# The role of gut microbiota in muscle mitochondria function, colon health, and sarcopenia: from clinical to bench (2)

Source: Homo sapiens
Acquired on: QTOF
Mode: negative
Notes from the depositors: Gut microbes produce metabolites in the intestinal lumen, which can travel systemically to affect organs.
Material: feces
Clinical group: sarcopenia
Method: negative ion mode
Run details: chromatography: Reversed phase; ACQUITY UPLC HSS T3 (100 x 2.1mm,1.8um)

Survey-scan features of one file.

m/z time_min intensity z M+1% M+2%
977.211 5.38 2.0e5 1 44 16
416.081 5.38 1.7e5 1 14 3
551.097 5.38 9.5e4 1 18 4
586.068 5.38 1.9e4 1 19 11
588.026 5.38 4.8e3 - - -
1015.156 5.38 2.1e3 1 49 22
999.189 5.39 6.3e3 1 45 19
891.209 5.39 3.6e4 1 37 12
442.095 5.39 5.8e3 1 21 6
500.068 5.39 2.8e3 1 23 12
402.101 5.40 7.3e4 1 15 3
465.097 5.40 7.1e4 1 14 4
564.939 5.41 4.7e3 1 21 27
562.942 5.41 4.2e3 1 23 -
438.077 5.41 2.7e3 1 22 34
516.093 5.41 2.2e3 1 23 -
429.129 5.43 2.7e3 1 20 -
474.121 5.44 3.1e3 1 27 -
257.819 5.44 4.2e3 - - -
219.845 5.45 5.0e3 - - -
221.843 5.45 3.0e3 - - -
219.978 5.45 1.8e3 - - -
255.821 5.46 3.7e3 - - -
648.258 5.47 2.5e3 1 29 -
251.128 5.47 2.1e3 - - -
217.003 5.48 3.8e3 - - -
209.949 5.49 2.0e3 - - -
550.186 5.49 1.6e5 1 19 4
487.190 5.49 8.0e4 1 19 4
523.167 5.49 2.1e4 1 20 30
61.989 5.49 8.3e3 - - -
443.164 5.49 5.6e3 1 23 -
585.157 5.49 4.3e3 1 27 13
540.099 5.49 2.5e3 1 28 -
405.263 5.50 2.0e3 1 25 -
387.201 5.51 4.6e3 1 21 -
666.268 5.51 2.5e3 1 37 -
588.114 5.54 4.5e3 - - -
323.115 5.54 3.1e3 1 24 -
637.963 5.54 2.1e3 - - -
402.102 5.55 2.1e5 1 15 3
474.123 5.56 1.2e6 1 25 6
537.119 5.56 3.2e5 1 21 5
949.253 5.56 3.2e5 1 52 19
572.090 5.56 2.0e4 1 17 9
574.047 5.56 6.4e3 1 30 11
971.231 5.56 3.5e3 1 51 19
510.098 5.56 2.1e3 1 28 36
634.963 5.57 1.1e4 1 21 93
638.958 5.57 3.1e3 1 23 14
987.198 5.57 1.9e3 - - -
496.103 5.58 6.4e3 1 21 -
197.808 5.59 1.2e4 - - -
195.811 5.59 1.1e4 - - -
160.842 5.59 6.6e3 - - -
199.805 5.59 5.8e3 - - -
162.839 5.59 5.4e3 - - -
559.097 5.59 2.0e3 1 24 -
438.155 5.60 4.5e3 1 23 -
501.150 5.60 2.4e3 1 30 -
550.185 5.62 4.3e3 - - -
488.101 5.62 3.0e3 - - -
219.845 5.63 5.3e3 - - -
255.822 5.63 3.8e3 - - -
257.819 5.63 3.7e3 - - -
487.189 5.63 2.8e3 1 26 -
170.997 5.63 3.4e3 - - -
221.843 5.63 3.1e3 - - -
471.201 5.63 2.9e3 1 27 -
400.085 5.63 2.8e3 1 24 -
463.081 5.63 2.5e3 1 21 -
518.203 5.64 3.6e3 1 24 -
491.183 5.64 3.5e3 1 25 28
369.173 5.64 3.2e3 1 19 -
413.199 5.65 1.9e3 1 21 -
578.218 5.68 4.0e5 1 28 5
515.222 5.68 1.8e5 1 22 4
551.198 5.68 5.3e4 1 20 28
61.989 5.68 1.0e4 - - -
613.188 5.68 7.5e3 1 27 10
629.213 5.68 5.3e3 1 24 9
217.003 5.68 3.9e3 1 8 -
460.106 5.69 1.9e3 1 22 -
429.130 5.70 2.4e3 1 25 -
516.094 5.72 6.1e3 1 23 6
500.067 5.72 1.9e3 1 24 -
402.102 5.73 1.4e5 1 14 3
465.097 5.73 1.3e5 1 14 3
562.942 5.73 7.7e3 1 19 97
438.077 5.73 2.6e3 1 27 35
566.936 5.73 1.9e3 1 29 -
650.273 5.73 3.3e3 1 33 -
587.278 5.73 2.6e3 1 35 13
204.100 5.74 1.5e4 1 11 -
407.280 5.75 3.4e4 1 20 2
443.256 5.75 7.3e3 1 21 28
470.275 5.75 4.3e3 1 20 -
227.129 5.78 2.2e3 - - -
576.201 5.79 2.6e4 1 23 -
513.205 5.79 8.7e3 1 26 -
